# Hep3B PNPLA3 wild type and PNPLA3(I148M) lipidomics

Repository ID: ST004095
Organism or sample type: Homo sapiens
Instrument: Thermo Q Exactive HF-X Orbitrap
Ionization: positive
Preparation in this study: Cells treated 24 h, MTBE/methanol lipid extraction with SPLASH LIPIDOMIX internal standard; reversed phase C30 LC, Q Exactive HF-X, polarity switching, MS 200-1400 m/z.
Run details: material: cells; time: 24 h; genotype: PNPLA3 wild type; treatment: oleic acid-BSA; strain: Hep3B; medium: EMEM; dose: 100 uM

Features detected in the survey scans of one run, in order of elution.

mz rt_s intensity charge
811.677 1161 3.4e6 1
1497.051 1161 3.1e6 1
545.456 1161 2.6e6 1
1433.021 1161 2.2e6 1
964.909 1161 1.2e6 -
827.652 1161 9.7e5 -
217.105 1161 9.3e5 -
1672.445 1161 9.0e5 -
846.695 1161 6.8e5 -
758.568 1161 6.6e5 -
887.790 1161 6.4e5 -
787.604 1161 6.0e5 -
915.684 1162 4.9e6 1
950.780 1162 4.3e6 1
603.534 1162 3.6e6 -
785.663 1162 3.0e6 1
535.471 1162 1.8e6 1
836.731 1162 1.3e6 1
571.472 1162 1.3e6 -
578.522 1162 1.2e6 -
507.441 1162 1.2e6 -
595.471 1162 1.1e6 -
827.710 1162 1.1e6 1
801.637 1162 8.7e5 -
1753.432 1162 8.4e5 -
313.143 1162 7.1e5 -
481.425 1162 7.0e5 -
563.503 1162 6.4e5 -
223.690 1162 6.3e5 -
837.606 1162 5.9e5 -
873.694 1163 3.7e6 1
937.779 1163 2.2e6 1
523.472 1163 1.7e6 -
561.487 1163 1.4e6 -
1772.477 1163 1.0e6 1
1634.430 1163 7.9e5 -
223.685 1163 7.2e5 -
1726.415 1163 7.0e5 1
944.821 1163 6.9e5 -
686.656 1163 6.6e5 -
902.631 1163 6.5e5 -
886.980 1163 6.4e5 -
623.501 1163 6.4e5 -
664.642 1163 5.4e5 -
754.692 1164 7.4e6 1
1459.036 1164 3.6e6 1
889.667 1164 1.9e6 -
912.767 1164 1.6e6 -
1747.474 1164 1.5e6 1
1721.460 1164 1.4e6 1
1696.447 1164 1.0e6 1
804.779 1164 1.0e6 -
930.012 1164 1.0e6 -
504.041 1164 8.1e5 -
394.352 1164 7.9e5 -
1683.444 1164 7.4e5 1
527.435 1164 7.1e5 -
218.211 1164 6.3e5 -
1798.492 1165 2.3e6 1
921.665 1165 2.2e6 -
1823.508 1165 1.9e6 1
649.519 1165 1.8e6 1
912.652 1165 1.5e6 -
921.859 1165 1.5e6 -
928.996 1165 1.4e6 -
904.747 1165 1.3e6 -
551.503 1165 1.0e6 -
913.643 1165 1.0e6 -
230.188 1165 9.0e5 -
1709.459 1165 7.9e5 1
230.195 1165 7.8e5 -
1000.901 1165 7.4e5 -
230.439 1165 7.1e5 -
230.445 1165 7.0e5 -
1803.452 1165 6.7e5 -
1736.477 1165 6.0e5 1
852.706 1165 5.5e5 -
976.794 1166 7.2e6 1
962.815 1166 2.9e6 1
621.487 1166 2.1e6 1
961.796 1166 1.4e6 -
778.764 1166 1.4e6 -
1797.490 1166 1.3e6 -
726.691 1166 6.8e5 -
1851.529 1166 5.7e5 -
562.491 1166 5.5e5 -
936.793 1166 2.0e6 -
352.245 1166 1.1e6 -
679.634 1166 7.6e5 -
796.739 1167 4.2e6 1
704.630 1167 1.5e6 -
688.520 1167 7.9e5 -
716.552 1167 6.0e5 -
967.714 1168 3.0e6 1
1002.809 1168 2.0e6 1
1022.815 1168 1.6e6 -
913.725 1168 1.1e6 1
760.675 1168 9.9e5 -
1485.053 1168 8.9e5 1
947.905 1168 8.0e5 -
801.690 1168 6.2e5 -
938.327 1168 5.8e5 -
951.741 1169 7.1e6 1
996.800 1169 4.6e6 1
837.694 1169 3.6e6 1
1565.414 1169 2.7e6 1
887.708 1169 1.3e6 1
1548.384 1169 9.7e5 1
788.614 1169 6.9e5 -
234.097 1169 6.8e5 -
988.829 1169 6.3e5 -
856.739 1170 4.3e6 -
888.763 1170 2.7e6 1
369.351 1170 2.1e6 -
862.748 1170 1.8e6 1
853.667 1170 1.3e6 -
516.514 1170 1.1e6 -
931.916 1170 9.8e5 1
1425.976 1170 6.9e5 -
770.723 1170 6.7e5 -
915.780 1170 6.5e5 1
739.572 1170 6.0e5 -
977.754 1171 3.1e6 1
968.918 1171 2.3e6 1
863.709 1171 2.1e6 1
951.884 1171 2.0e6 1
1395.008 1171 1.9e6 1
969.835 1171 1.4e6 1
861.763 1171 1.4e6 -
419.315 1171 1.2e6 -
993.730 1171 1.0e6 -
1028.829 1171 7.3e5 -
533.456 1171 6.6e5 -
879.684 1171 5.6e5 -
1421.021 1172 8.0e6 1
970.786 1172 3.0e6 1
1431.012 1172 2.5e6 1
383.330 1172 1.4e6 -
1001.823 1172 1.1e6 -
864.758 1172 7.2e5 -
951.804 1173 6.8e6 -
1267.157 1173 1.3e6 -
1251.140 1173 1.3e6 -
1451.990 1173 1.2e6 1
1025.832 1173 8.3e5 1
955.757 1173 8.3e5 -
217.690 1173 6.0e5 -
891.684 1174 6.9e6 1
926.782 1174 6.9e6 1
917.699 1174 6.5e6 1
665.598 1174 4.4e6 1
1430.009 1174 4.3e6 -
1456.024 1174 3.2e6 1
571.472 1174 3.0e6 1
912.802 1174 2.4e6 1
702.650 1174 2.1e6 -
1729.433 1174 1.8e6 -
863.289 1174 1.5e6 -
1478.006 1174 1.5e6 1
1403.996 1174 1.3e6 1
282.279 1174 1.3e6 -
1754.448 1174 1.3e6 1
854.732 1174 1.0e6 -
275.277 1174 8.0e5 -
952.796 1175 7.3e6 1
1749.492 1175 4.1e6 1
1775.506 1175 3.4e6 1
1723.477 1175 2.9e6 1
879.743 1175 2.7e6 1
865.669 1175 2.4e6 -
938.818 1175 2.3e6 1
937.796 1175 1.6e6 -
878.315 1175 1.4e6 -
1697.460 1175 1.1e6 1
864.281 1175 1.1e6 -
1250.137 1175 1.0e6 -
224.194 1175 8.5e5 -
246.243 1175 7.1e5 -
718.646 1176 2.5e6 -
625.519 1176 2.4e6 -
888.970 1176 2.0e6 -
904.673 1176 1.9e6 -
978.812 1176 1.6e6 -
905.689 1176 1.4e6 -
889.960 1176 1.3e6 -
224.439 1176 8.4e5 -
683.608 1177 4.5e6 1
928.744 1177 4.4e6 1
943.715 1177 2.3e6 -
1801.522 1177 1.8e6 1
703.654 1177 1.5e6 -
701.583 1177 8.1e5 -
546.285 1177 7.7e5 -
1699.474 1178 7.1e6 1
877.767 1178 5.2e6 1
1673.459 1178 5.0e6 1
862.782 1178 4.5e6 -
827.658 1178 3.7e6 -
813.907 1178 3.6e6 -
1647.444 1178 2.5e6 1
814.897 1178 2.3e6 -
651.534 1178 1.9e6 -
1704.432 1178 1.4e6 -
623.503 1178 1.1e6 -
841.667 1179 5.5e6 1
214.450 1179 3.9e6 -
1630.408 1179 3.4e6 -
920.823 1179 1.1e6 -
637.622 1179 9.8e5 -
205.437 1180 1.5e6 -
205.432 1180 1.4e6 -
452.394 1180 1.2e6 -
850.754 1180 6.1e6 1
1602.382 1180 4.8e6 1
815.652 1180 3.1e6 1
205.181 1180 1.9e6 -
313.321 1180 1.6e6 -
1545.397 1181 7.1e6 1
1628.393 1181 5.1e6 1
520.509 1181 3.2e6 -
1576.368 1181 2.5e6 1
803.713 1181 2.1e6 -
205.186 1181 1.8e6 -
521.434 1181 1.8e6 -
211.690 1181 1.7e6 -
1654.414 1182 3.9e6 1
773.663 1182 2.6e6 -
801.314 1182 1.8e6 -
302.792 1182 1.7e6 -
788.212 1182 1.5e6 -
839.591 1183 3.1e6 -
903.783 1184 5.0e6 -
699.603 1184 3.3e6 -
888.798 1184 3.2e6 -
829.728 1184 2.0e6 -
211.684 1184 1.7e6 -
211.936 1184 1.4e6 -
927.740 1185 7.1e6 1
906.760 1185 1.2e6 -
847.220 1185 1.2e6 -
1777.521 1186 5.4e6 1
623.503 1186 4.0e6 1
1731.448 1186 1.7e6 1
901.726 1187 7.5e6 1
1680.430 1187 3.6e6 1
597.487 1187 2.2e6 -
840.586 1187 2.2e6 -
1706.445 1187 2.1e6 1
904.787 1187 2.0e6 -
914.815 1187 1.6e6 -
482.405 1187 1.5e6 -
953.802 1187 1.4e6 -
703.626 1188 5.8e6 -
687.630 1188 2.7e6 -
917.699 1188 2.4e6 1
211.941 1188 1.2e6 -
902.780 1188 8.0e6 -
1267.161 1188 3.3e6 1
1250.138 1188 3.1e6 1
894.703 1188 2.7e6 -
614.484 1188 2.1e6 -
512.416 1188 1.4e6 -
1461.053 1188 1.3e6 -
878.773 1188 1.3e6 -
867.683 1189 5.7e6 1
930.804 1189 1.7e6 -
1637.460 1189 1.5e6 1
946.840 1189 1.2e6 -
1471.036 1190 1.3e6 -
880.354 1191 2.0e6 -
552.507 1191 1.9e6 -
1733.471 1191 1.5e6 -
800.681 1191 1.2e6 -
217.104 1191 8.5e5 -
984.877 1192 7.4e6 -
928.795 1192 7.0e6 1
893.699 1192 4.6e6 -
746.660 1192 2.5e6 -
855.743 1192 2.3e6 1
865.281 1192 2.1e6 -
895.703 1192 1.4e6 -
838.787 1192 1.0e6 -
1754.525 1193 5.1e6 -
888.761 1193 4.3e6 -
955.814 1193 2.8e6 -
627.535 1193 2.4e6 -
683.657 1193 1.9e6 -
759.672 1193 1.5e6 -
724.604 1193 1.3e6 -
920.826 1193 1.2e6 -
540.447 1193 1.2e6 -
664.456 1193 1.1e6 -
919.714 1194 3.7e6 1
1730.515 1194 2.0e6 -
668.617 1194 2.0e6 -
719.649 1194 1.5e6 -
906.708 1194 1.2e6 -
246.101 1194 1.1e6 -
1004.827 1195 6.4e6 1
1450.056 1195 5.2e6 -
1423.037 1195 3.8e6 1
957.404 1195 2.3e6 -
704.628 1195 1.9e6 -
1458.037 1195 1.3e6 -
584.473 1195 1.2e6 -
1476.071 1196 8.0e6 -
1803.539 1196 6.4e6 1
969.729 1196 5.7e6 1
1879.572 1196 5.1e6 1
931.774 1196 3.7e6 1
990.844 1196 3.4e6 1
968.883 1196 2.1e6 -
237.196 1196 1.9e6 -
989.829 1196 1.7e6 -
438.379 1196 1.2e6 -
1853.552 1197 6.3e6 1
649.519 1197 6.1e6 1
589.519 1197 5.2e6 1
985.881 1197 3.4e6 -
1791.539 1197 2.6e6 1
953.811 1197 2.2e6 -
717.614 1197 1.6e6 -
1432.025 1197 1.4e6 -
1765.524 1198 7.1e6 1
1828.542 1198 6.4e6 1
1739.508 1198 6.1e6 1
1651.476 1198 5.0e6 1
1777.523 1198 4.8e6 1
978.812 1198 4.6e6 -
905.753 1198 3.7e6 1
214.453 1198 3.7e6 -
1713.489 1198 3.7e6 1
1827.536 1198 3.5e6 -
1752.511 1198 3.3e6 -
931.037 1198 2.1e6 -
815.781 1198 1.7e6 -
1689.490 1198 4.8e6 1
943.715 1198 3.6e6 1
509.456 1198 3.3e6 -
1625.457 1198 3.3e6 1
964.825 1198 2.7e6 -
1599.444 1198 2.0e6 -
1425.044 1198 1.7e6 -
865.768 1198 1.6e6 -
561.487 1199 7.3e6 1
535.472 1199 7.1e6 1
1663.475 1199 3.8e6 1
623.504 1199 3.2e6 1
1679.497 1199 2.3e6 -
658.596 1199 2.1e6 -
829.667 1199 1.4e6 -
552.506 1199 1.3e6 -
839.710 1200 7.0e6 1
1449.052 1200 6.3e6 -
890.779 1200 4.0e6 1
537.488 1200 2.5e6 -
901.725 1200 2.4e6 1
855.684 1200 2.2e6 1
663.639 1200 1.1e6 -
653.549 1200 9.8e5 -
851.709 1201 4.9e6 -
1477.075 1201 4.7e6 1
962.816 1201 3.8e6 1
813.693 1201 3.4e6 -
1451.059 1201 2.3e6 1
760.583 1201 1.9e6 -
867.684 1201 1.6e6 -
496.420 1201 1.4e6 -
894.702 1201 1.4e6 -
1458.045 1201 1.3e6 1
860.672 1201 1.3e6 -
882.702 1201 1.2e6 -
664.457 1201 1.1e6 -
865.725 1202 5.6e6 1
891.740 1202 4.0e6 1
916.792 1202 3.1e6 1
587.503 1202 2.9e6 1
942.812 1202 1.8e6 1
658.509 1202 1.3e6 -
1433.028 1202 1.2e6 -
419.315 1202 9.3e5 -
729.657 1203 1.9e6 -
540.447 1203 8.8e5 -
723.602 1204 2.9e6 -
920.717 1204 2.3e6 -
759.672 1204 1.6e6 -
600.467 1204 1.3e6 -
556.442 1204 1.2e6 -
717.613 1204 1.0e6 -
1006.842 1205 3.9e6 1
971.747 1205 3.7e6 1
1768.537 1205 3.4e6 1
1794.558 1205 2.8e6 1
988.830 1205 1.3e6 -
966.844 1206 3.6e6 -
963.906 1206 1.7e6 -
991.843 1206 1.6e6 -
701.654 1206 1.2e6 -
703.655 1206 1.2e6 -
907.775 1206 5.5e6 1
